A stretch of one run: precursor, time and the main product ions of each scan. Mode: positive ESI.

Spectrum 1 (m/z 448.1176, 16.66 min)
S (> 40 %): 344.016, 362.027. M (10–40 %): 149.045, 151.042, 324.966, 342.014, 343.016, 360.028, 361.028. W (≤ 10 %): 409.665.

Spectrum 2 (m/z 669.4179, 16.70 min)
S (> 40 %): 499.239, 555.303. M (10–40 %): 123.042, 500.243, 556.308, 611.362. W (≤ 10 %): 148.967, 237.107, 324.977, 412.404.

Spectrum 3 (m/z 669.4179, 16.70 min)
S (> 40 %): 611.555. M (10–40 %): 539.323, 571.536, 651.530. W (≤ 10 %): 311.338, 409.352, 553.320, 593.433, 609.537, 652.525.

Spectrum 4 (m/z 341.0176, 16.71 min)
S (> 40 %): 325.025. W (≤ 10 %): 73.101, 209.246, 253.223, 267.233, 281.148, 323.334, 327.043.

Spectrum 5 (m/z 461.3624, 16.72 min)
S (> 40 %): 141.123, 155.155, 289.164, 303.208. M (10–40 %): 149.113, 307.301, 321.316, 443.453, 444.197, 445.172.

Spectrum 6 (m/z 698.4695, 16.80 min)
S (> 40 %): 499.239, 555.303. M (10–40 %): 611.361. W (≤ 10 %): 248.237, 305.155, 340.996, 387.220, 461.838, 505.662, 629.651.

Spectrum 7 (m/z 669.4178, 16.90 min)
S (> 40 %): 544.514, 545.552, 571.609, 611.455, 651.606. M (10–40 %): 311.280, 365.340, 539.498, 609.398, 652.580.

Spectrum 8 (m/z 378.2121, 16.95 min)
S (> 40 %): 99.116, 111.069, 113.070, 115.043, 123.068, 248.093, 361.318. M (10–40 %): 141.080, 157.161, 318.190.

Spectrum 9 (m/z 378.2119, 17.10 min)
S (> 40 %): 99.080, 113.070, 123.102, 157.113, 248.145, 360.254, 361.249. M (10–40 %): 95.030, 111.126, 318.145.

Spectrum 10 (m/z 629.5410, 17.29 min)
S (> 40 %): 341.393, 342.329. M (10–40 %): 343.298. W (≤ 10 %): 203.209, 204.198, 269.246, 270.251, 344.254, 396.387.

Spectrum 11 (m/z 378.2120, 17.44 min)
S (> 40 %): 99.041, 111.128, 113.124, 115.125, 123.128, 157.131, 248.167, 359.702, 360.325, 361.291.

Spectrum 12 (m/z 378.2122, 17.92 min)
S (> 40 %): 99.117, 113.009, 115.104, 248.156, 360.290, 361.245. M (10–40 %): 97.052, 111.085, 123.017, 359.356.

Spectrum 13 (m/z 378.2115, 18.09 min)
S (> 40 %): 97.082, 99.104, 113.122, 115.155, 123.071, 157.153, 248.126, 318.233, 360.273, 361.282.

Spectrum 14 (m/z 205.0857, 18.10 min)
S (> 40 %): 149.152, 187.242. M (10–40 %): 163.161, 164.065. W (≤ 10 %): 107.146, 121.129, 145.092, 147.155, 161.188.

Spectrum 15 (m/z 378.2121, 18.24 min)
S (> 40 %): 99.105, 115.052, 123.096, 157.158, 360.348, 361.274. M (10–40 %): 101.124, 141.116, 248.192, 359.351.

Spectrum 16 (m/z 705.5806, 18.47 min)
S (> 40 %): 184.074. M (10–40 %): 185.077, 186.078.

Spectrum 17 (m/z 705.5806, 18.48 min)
S (> 40 %): 184.039. M (10–40 %): 185.049, 687.668. W (≤ 10 %): 186.087, 686.638.

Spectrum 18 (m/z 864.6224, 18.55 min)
S (> 40 %): 679.630. M (10–40 %): 733.709, 806.718. W (≤ 10 %): 728.694, 733.060, 777.708, 779.660, 804.694, 846.831, 847.810.

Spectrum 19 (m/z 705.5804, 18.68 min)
S (> 40 %): 184.074. M (10–40 %): 185.077, 186.078.

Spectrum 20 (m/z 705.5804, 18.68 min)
S (> 40 %): 184.054. M (10–40 %): 185.028, 186.044, 687.636. W (≤ 10 %): 686.727.

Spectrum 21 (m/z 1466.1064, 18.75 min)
S (> 40 %): 732.604, 733.588, 734.549. M (10–40 %): 747.619. W (≤ 10 %): 746.617, 748.601, 915.690, 916.670, 917.699, 1407.075.

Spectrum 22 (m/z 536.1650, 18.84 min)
S (> 40 %): 149.045, 281.052, 299.062, 415.038. M (10–40 %): 221.085, 223.064, 326.967, 341.019, 344.977, 359.029.

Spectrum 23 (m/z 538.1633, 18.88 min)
S (> 40 %): 149.045, 281.052, 282.052, 283.049, 299.062, 301.060, 417.036. M (10–40 %): 151.042, 300.063, 346.975.

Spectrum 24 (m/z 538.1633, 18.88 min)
S (> 40 %): 505.123, 521.155. M (10–40 %): 283.045, 520.247. W (≤ 10 %): 281.064, 282.027, 298.986, 301.023, 504.201.

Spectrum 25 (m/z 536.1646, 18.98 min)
S (> 40 %): 149.045, 281.051, 299.062, 415.037. M (10–40 %): 221.085, 223.064, 326.966, 341.018, 344.977, 359.029.

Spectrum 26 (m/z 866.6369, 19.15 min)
S (> 40 %): 808.684. M (10–40 %): 681.698, 735.722, 781.725. W (≤ 10 %): 560.499, 582.460, 734.735, 754.782, 806.831, 848.742.

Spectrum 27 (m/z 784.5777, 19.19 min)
S (> 40 %): 184.092. M (10–40 %): 185.053, 724.615. W (≤ 10 %): 723.679, 725.634.

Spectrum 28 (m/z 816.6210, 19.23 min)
S (> 40 %): 631.658. M (10–40 %): 630.653, 675.627, 758.788. W (≤ 10 %): 629.681, 757.708, 772.933, 773.768, 798.841, 799.829.

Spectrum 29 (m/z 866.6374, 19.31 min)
S (> 40 %): 781.650, 808.677. M (10–40 %): 681.650. W (≤ 10 %): 725.591, 779.656, 784.518, 806.701, 807.634, 836.608, 848.826.

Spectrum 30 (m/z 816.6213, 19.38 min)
S (> 40 %): 631.631, 675.595, 758.645. M (10–40 %): 629.736, 630.684. W (≤ 10 %): 759.247, 773.105, 773.784, 780.724, 798.632.

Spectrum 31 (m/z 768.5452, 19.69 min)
S (> 40 %): 146.982, 563.504, 585.485. M (10–40 %): 184.073, 340.293, 627.526, 709.478, 768.552. W (≤ 10 %): 339.289, 341.296.

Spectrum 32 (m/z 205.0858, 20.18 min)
S (> 40 %): 149.061. M (10–40 %): 187.224. W (≤ 10 %): 95.065, 109.144, 119.161, 159.151, 161.202, 164.073, 169.194, 188.192.

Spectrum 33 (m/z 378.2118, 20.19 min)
S (> 40 %): 97.036, 99.021, 115.139, 248.242, 360.335, 361.221. M (10–40 %): 111.138, 141.092, 157.133, 343.252.

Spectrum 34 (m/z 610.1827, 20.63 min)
S (> 40 %): 355.071. M (10–40 %): 149.045, 221.085, 239.096, 281.052, 285.010, 299.063, 400.986, 415.038. W (≤ 10 %): 267.000.

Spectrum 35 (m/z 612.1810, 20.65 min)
S (> 40 %): 355.070, 356.071, 357.068. M (10–40 %): 149.045, 221.085, 281.051, 285.010, 287.007, 299.062, 402.983.

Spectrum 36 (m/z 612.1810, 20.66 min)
S (> 40 %): 355.083, 356.091, 357.077. W (≤ 10 %): 221.077, 281.036, 283.039, 371.102, 373.091, 579.148, 595.205.

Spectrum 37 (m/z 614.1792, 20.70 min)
S (> 40 %): 357.068, 358.068, 359.066. M (10–40 %): 149.045, 221.085, 223.081, 287.007, 301.059, 355.071, 356.071.

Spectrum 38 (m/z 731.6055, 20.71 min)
S (> 40 %): 184.063. M (10–40 %): 590.616, 713.686.

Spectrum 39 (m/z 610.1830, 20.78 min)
S (> 40 %): 355.071. M (10–40 %): 149.045, 221.085, 239.095, 281.052, 285.010, 299.062, 400.985, 415.037. W (≤ 10 %): 266.999.

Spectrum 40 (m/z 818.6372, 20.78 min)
S (> 40 %): 677.584, 760.667. M (10–40 %): 633.723. W (≤ 10 %): 184.063, 504.468, 675.814, 678.742, 775.623, 789.703, 801.699.

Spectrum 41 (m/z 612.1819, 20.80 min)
S (> 40 %): 355.071, 356.071, 357.068. M (10–40 %): 149.045, 221.085, 281.051, 285.010, 287.007, 299.062, 402.983.

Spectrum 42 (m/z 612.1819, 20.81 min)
S (> 40 %): 355.073, 357.080. M (10–40 %): 356.095, 579.106. W (≤ 10 %): 221.187, 281.056, 283.104, 371.075, 373.130, 595.239.

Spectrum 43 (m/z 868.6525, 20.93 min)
S (> 40 %): 810.695. M (10–40 %): 504.475, 683.711, 808.714. W (≤ 10 %): 526.493, 586.543, 783.764, 809.846, 811.392, 850.913.

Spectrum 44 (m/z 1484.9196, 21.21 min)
S (> 40 %): 1001.761, 1357.055, 1406.835, 1467.308. M (10–40 %): 494.274, 569.813, 824.152, 899.012, 1000.853, 1124.761.

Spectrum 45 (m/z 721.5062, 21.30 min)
S (> 40 %): 574.490, 575.661, 580.611, 591.381, 596.629, 643.534, 661.873, 663.558, 703.615, 704.615.

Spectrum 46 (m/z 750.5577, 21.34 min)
S (> 40 %): 184.031. M (10–40 %): 185.099, 625.547, 626.649, 651.628, 652.594, 663.591. W (≤ 10 %): 662.792, 732.598, 733.675.

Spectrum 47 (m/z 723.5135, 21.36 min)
S (> 40 %): 663.564, 664.606, 705.499. M (10–40 %): 593.468, 598.867, 599.693, 625.630, 706.603. W (≤ 10 %): 535.430, 662.730.

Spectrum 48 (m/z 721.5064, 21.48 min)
S (> 40 %): 184.119, 580.604, 703.607. M (10–40 %): 283.345, 465.538, 479.391, 533.563, 578.787, 591.430, 661.546.

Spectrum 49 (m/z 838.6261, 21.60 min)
S (> 40 %): 184.010. M (10–40 %): 185.049, 779.570, 838.638. W (≤ 10 %): 186.087, 777.654, 778.608.

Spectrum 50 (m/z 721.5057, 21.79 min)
S (> 40 %): 184.049. M (10–40 %): 185.112, 591.499, 661.461, 703.578. W (≤ 10 %): 465.387, 574.623, 663.451, 685.494, 702.730.

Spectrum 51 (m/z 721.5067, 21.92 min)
S (> 40 %): 184.074. M (10–40 %): 185.077. W (≤ 10 %): 97.064, 237.113, 243.146, 298.949, 339.087, 574.489, 636.183, 663.490.

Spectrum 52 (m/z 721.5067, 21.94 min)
S (> 40 %): 591.446, 661.511, 663.559, 703.600. M (10–40 %): 184.025, 574.535, 575.503, 580.659, 633.528, 647.522.

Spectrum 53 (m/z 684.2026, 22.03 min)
S (> 40 %): 221.085, 341.018, 355.070, 359.029, 429.089. M (10–40 %): 149.045, 225.043, 239.095, 281.051, 299.062.

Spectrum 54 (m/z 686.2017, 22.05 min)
S (> 40 %): 149.045, 221.084, 225.043, 341.018, 342.019, 343.016, 355.070, 357.068, 359.029, 361.026.

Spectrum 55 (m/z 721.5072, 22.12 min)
S (> 40 %): 591.429, 661.348, 703.546. M (10–40 %): 184.148, 575.585, 580.682, 663.557, 677.515, 702.669, 704.534.

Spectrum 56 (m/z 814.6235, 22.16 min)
S (> 40 %): 184.052. M (10–40 %): 185.029, 754.643. W (≤ 10 %): 755.628.

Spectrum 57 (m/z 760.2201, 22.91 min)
S (> 40 %): 149.045, 221.085, 281.051, 283.049, 299.062, 301.059, 341.018, 359.029, 417.035. M (10–40 %): 225.043.

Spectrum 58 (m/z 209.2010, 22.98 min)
S (> 40 %): 149.048, 166.955, 191.055. W (≤ 10 %): 182.228.

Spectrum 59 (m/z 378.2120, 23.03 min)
S (> 40 %): 360.272, 361.261. M (10–40 %): 101.129, 111.117, 113.088, 115.141, 157.045, 248.296, 318.157, 343.210.

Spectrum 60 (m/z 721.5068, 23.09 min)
S (> 40 %): 95.085, 123.041, 137.058, 169.047, 184.074, 345.208, 463.294, 464.304, 465.250. M (10–40 %): 97.102.

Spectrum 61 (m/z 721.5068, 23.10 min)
S (> 40 %): 591.256, 661.485, 703.623. M (10–40 %): 465.364, 574.508, 607.587, 647.478, 663.409, 685.658, 704.663.

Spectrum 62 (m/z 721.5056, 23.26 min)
S (> 40 %): 95.085, 97.064, 109.101, 123.043, 123.080, 184.074, 345.208, 346.216, 479.276. M (10–40 %): 181.083.

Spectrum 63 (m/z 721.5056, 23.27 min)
S (> 40 %): 591.361, 661.487, 703.644. M (10–40 %): 465.363, 575.548, 633.299, 647.606, 663.462, 685.826, 702.709.

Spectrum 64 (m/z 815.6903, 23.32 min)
S (> 40 %): 184.063. M (10–40 %): 185.041, 797.760. W (≤ 10 %): 186.116, 796.949.

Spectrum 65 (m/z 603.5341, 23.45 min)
S (> 40 %): 265.233, 603.527. M (10–40 %): 247.246, 321.269, 339.284, 529.494. W (≤ 10 %): 135.094, 149.123, 163.138, 547.547.

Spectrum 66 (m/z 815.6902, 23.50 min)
S (> 40 %): 184.085. M (10–40 %): 185.069, 797.813. W (≤ 10 %): 186.100, 755.787, 796.698.

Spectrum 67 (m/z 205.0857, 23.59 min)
S (> 40 %): 149.126. M (10–40 %): 163.182, 164.059, 177.160. W (≤ 10 %): 111.104, 123.116, 135.143, 145.132, 147.184, 161.919.

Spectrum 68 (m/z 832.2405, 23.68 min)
S (> 40 %): 184.074, 221.085, 281.052, 355.071. M (10–40 %): 149.045, 285.010, 299.062, 341.018, 359.029, 415.037.

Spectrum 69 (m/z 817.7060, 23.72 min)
S (> 40 %): 184.012. M (10–40 %): 185.023, 799.737. W (≤ 10 %): 186.025, 757.589, 798.732.

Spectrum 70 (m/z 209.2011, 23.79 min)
S (> 40 %): 149.057, 167.039, 191.077. W (≤ 10 %): 139.180, 168.119.

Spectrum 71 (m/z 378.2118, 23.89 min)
S (> 40 %): 360.334, 361.309. M (10–40 %): 99.074, 111.099, 115.153, 123.132, 157.086, 248.226, 318.176, 343.180.

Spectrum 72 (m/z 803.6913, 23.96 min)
S (> 40 %): 184.036. M (10–40 %): 185.003, 784.720, 785.800. W (≤ 10 %): 185.968.

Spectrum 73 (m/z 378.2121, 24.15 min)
S (> 40 %): 360.223, 361.157. M (10–40 %): 99.130, 113.082, 115.108, 157.121, 248.223, 318.276, 342.187, 359.425.

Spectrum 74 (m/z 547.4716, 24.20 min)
S (> 40 %): 237.198, 547.466. M (10–40 %): 135.068, 219.183, 293.230, 311.237, 473.413, 529.417. W (≤ 10 %): 149.109, 530.385.

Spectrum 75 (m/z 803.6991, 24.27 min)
S (> 40 %): 184.056. M (10–40 %): 785.811.

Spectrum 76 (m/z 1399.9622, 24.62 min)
S (> 40 %): 822.664, 823.627, 824.571, 850.725, 851.681, 852.656. M (10–40 %): 547.549, 548.611, 575.658, 821.560.

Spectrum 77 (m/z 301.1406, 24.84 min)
S (> 40 %): 241.126, 283.181. M (10–40 %): 123.120, 171.117, 189.106, 245.181, 255.142, 259.201, 265.281, 284.043.

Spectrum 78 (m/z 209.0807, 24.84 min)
S (> 40 %): 149.019, 167.026, 191.076. W (≤ 10 %): 139.159, 182.153, 189.961.

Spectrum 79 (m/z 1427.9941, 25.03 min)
S (> 40 %): 850.646, 851.646, 852.603. M (10–40 %): 575.619, 576.545, 577.637, 578.566, 849.637, 853.640, 879.616.

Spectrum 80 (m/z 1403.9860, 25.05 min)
S (> 40 %): 959.786, 965.052, 1174.587, 1319.042, 1344.395, 1360.928, 1385.558, 1386.672. M (10–40 %): 1359.302, 1372.591.

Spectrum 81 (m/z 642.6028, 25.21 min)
S (> 40 %): 624.559, 642.597. M (10–40 %): 341.284, 606.498, 607.628, 625.579. W (≤ 10 %): 355.277, 397.332, 582.300, 584.394.

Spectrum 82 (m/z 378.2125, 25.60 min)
S (> 40 %): 360.348, 361.257. M (10–40 %): 97.132, 98.998, 113.041, 115.127, 123.101, 157.128, 318.207, 343.259.

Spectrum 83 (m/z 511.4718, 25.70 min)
S (> 40 %): 256.268, 283.322, 311.225, 381.136, 451.359, 453.266, 455.178, 493.360, 494.356, 503.023.

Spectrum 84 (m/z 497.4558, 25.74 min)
S (> 40 %): 437.219, 441.375, 479.413, 480.471. M (10–40 %): 253.167, 311.313, 367.249, 409.295, 439.308, 461.350.

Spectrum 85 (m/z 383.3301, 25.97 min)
S (> 40 %): 365.280. M (10–40 %): 157.186, 163.213, 247.230, 253.158, 295.199, 323.241, 327.069. W (≤ 10 %): 137.065, 337.336.

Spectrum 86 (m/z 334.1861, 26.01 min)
S (> 40 %): 97.065, 99.044, 101.060, 113.060, 115.075, 169.086, 215.129, 274.175, 316.191, 316.225.

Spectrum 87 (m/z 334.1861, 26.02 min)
S (> 40 %): 316.230, 317.155. M (10–40 %): 97.043, 115.137, 149.111, 169.103, 171.195, 215.156, 235.130, 299.201.

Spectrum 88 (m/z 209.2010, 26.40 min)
S (> 40 %): 149.042, 167.008, 191.056.

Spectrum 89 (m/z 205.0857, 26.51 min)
S (> 40 %): 205.087. M (10–40 %): 117.152, 137.073, 159.117, 163.075, 163.112, 163.968, 177.090, 177.129, 187.111.

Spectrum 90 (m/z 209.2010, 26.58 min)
S (> 40 %): 149.014, 167.085, 191.028. W (≤ 10 %): 153.140.

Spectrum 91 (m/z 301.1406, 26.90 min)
S (> 40 %): 283.007, 301.139. M (10–40 %): 185.154, 205.239, 213.006, 242.197, 245.086, 255.181, 259.147, 284.284.

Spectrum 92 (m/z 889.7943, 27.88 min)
S (> 40 %): 589.647, 590.628, 872.928. M (10–40 %): 564.602, 576.594, 592.634, 602.648, 603.669, 604.649, 618.657.

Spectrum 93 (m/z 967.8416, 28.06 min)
S (> 40 %): 949.918, 950.982. M (10–40 %): 618.673, 619.653, 642.776, 643.652, 667.727, 907.062, 907.923. W (≤ 10 %): 617.704.

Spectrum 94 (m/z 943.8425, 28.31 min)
S (> 40 %): 925.938, 927.024. M (10–40 %): 578.611, 579.714, 604.707, 618.685, 619.720, 642.696, 643.721. W (≤ 10 %): 644.794.

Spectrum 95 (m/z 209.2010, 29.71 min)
S (> 40 %): 149.018, 166.995, 190.993. W (≤ 10 %): 139.128.

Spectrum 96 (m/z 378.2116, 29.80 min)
S (> 40 %): 261.044, 262.047, 279.054, 280.058. M (10–40 %): 236.066, 298.067. W (≤ 10 %): 97.064, 235.067, 359.260, 360.268.

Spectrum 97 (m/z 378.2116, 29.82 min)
S (> 40 %): 318.119, 360.321, 361.294. M (10–40 %): 97.092, 113.046, 115.099, 141.152, 248.304, 262.198, 320.106.

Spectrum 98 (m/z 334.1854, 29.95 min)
S (> 40 %): 316.222, 317.237. M (10–40 %): 101.087, 113.069, 123.127, 171.193, 247.107, 274.240, 276.061, 306.306.

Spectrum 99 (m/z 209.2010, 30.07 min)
S (> 40 %): 149.061, 167.020, 191.128. W (≤ 10 %): 139.094, 153.112.

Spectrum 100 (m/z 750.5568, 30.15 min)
S (> 40 %): 690.591, 732.689, 733.666. M (10–40 %): 494.508, 620.520, 662.687, 665.424, 689.835, 692.567, 731.845.

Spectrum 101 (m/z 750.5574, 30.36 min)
S (> 40 %): 665.326, 690.473, 732.598. M (10–40 %): 620.449, 663.513, 691.486, 692.526, 714.308, 731.633, 733.465.

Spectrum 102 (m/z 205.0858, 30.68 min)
S (> 40 %): 163.970, 205.086. M (10–40 %): 147.003, 159.117, 163.113, 177.090.

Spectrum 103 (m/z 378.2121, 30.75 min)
S (> 40 %): 261.045, 262.047, 279.054, 280.058. M (10–40 %): 123.080, 236.069, 322.066. W (≤ 10 %): 298.071, 360.256, 361.880.

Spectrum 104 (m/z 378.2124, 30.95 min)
S (> 40 %): 262.047, 279.054, 280.058. M (10–40 %): 123.081, 236.068, 261.044, 298.066. W (≤ 10 %): 104.993, 235.065, 318.211.

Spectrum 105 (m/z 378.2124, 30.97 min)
S (> 40 %): 360.122, 361.211. M (10–40 %): 97.090, 99.100, 112.975, 115.134, 141.082, 293.117, 318.097, 343.184.

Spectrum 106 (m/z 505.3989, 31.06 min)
S (> 40 %): 445.160, 487.333. M (10–40 %): 417.277, 447.290, 461.183, 469.320, 488.293, 497.070. W (≤ 10 %): 431.333, 446.273.

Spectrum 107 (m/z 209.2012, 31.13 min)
S (> 40 %): 149.013, 167.046, 191.046. W (≤ 10 %): 139.138, 168.045.

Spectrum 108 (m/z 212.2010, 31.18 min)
S (> 40 %): 72.063, 141.154, 152.118, 194.220. M (10–40 %): 122.157, 150.122, 153.162, 154.181, 195.247. W (≤ 10 %): 97.119.

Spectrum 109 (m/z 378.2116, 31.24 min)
S (> 40 %): 318.189, 360.232, 361.249. M (10–40 %): 99.106, 101.133, 113.032, 115.030, 141.115, 248.068, 342.402.

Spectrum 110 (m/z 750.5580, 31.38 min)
S (> 40 %): 665.417, 690.397, 732.731. M (10–40 %): 620.524, 662.315, 676.290, 692.402, 714.661, 731.806, 733.740.

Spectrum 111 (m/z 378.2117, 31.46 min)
S (> 40 %): 360.122, 361.154. M (10–40 %): 97.098, 99.062, 113.103, 115.074, 123.103, 248.247, 293.046, 318.132.

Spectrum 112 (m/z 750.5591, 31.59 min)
S (> 40 %): 665.463, 690.624, 692.549, 731.868, 732.722, 733.619. M (10–40 %): 620.528, 689.830, 706.441, 714.480.

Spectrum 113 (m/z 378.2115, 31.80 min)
S (> 40 %): 318.202, 360.375, 361.338. M (10–40 %): 99.116, 141.149, 262.152, 293.063, 319.245, 320.909, 359.669.

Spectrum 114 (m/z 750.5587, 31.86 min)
S (> 40 %): 603.665, 663.586, 665.531, 690.364, 692.324, 732.050, 732.870, 733.561. M (10–40 %): 494.491, 714.540.

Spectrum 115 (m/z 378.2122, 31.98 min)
S (> 40 %): 236.068, 262.047, 279.054, 280.058. M (10–40 %): 235.064, 261.044, 298.068. W (≤ 10 %): 184.959, 254.076, 360.187.

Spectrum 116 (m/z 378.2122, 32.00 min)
S (> 40 %): 360.161, 361.149. M (10–40 %): 99.099, 115.138, 157.126, 293.232, 318.238, 320.208, 336.226, 342.388.

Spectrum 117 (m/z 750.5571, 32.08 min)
S (> 40 %): 732.731. M (10–40 %): 494.439, 620.490, 665.387, 689.806, 690.555, 691.393, 714.398, 731.766, 733.654.

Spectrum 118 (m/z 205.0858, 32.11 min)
S (> 40 %): 205.086. M (10–40 %): 109.964, 138.098, 147.003, 159.117, 163.113, 163.969, 177.093, 177.127, 187.112.

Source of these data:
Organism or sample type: Homo sapiens
MS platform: LTQ Orbitrap Velos
Preparation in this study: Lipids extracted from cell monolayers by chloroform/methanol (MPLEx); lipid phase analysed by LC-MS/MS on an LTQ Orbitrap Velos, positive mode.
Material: hepatocarcinoma cell line cells
Treatment: mock infection (no virus)
Time: 8 h
Method: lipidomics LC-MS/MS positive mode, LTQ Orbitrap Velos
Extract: chloroform/methanol lipid phase (MPLEx)
Project: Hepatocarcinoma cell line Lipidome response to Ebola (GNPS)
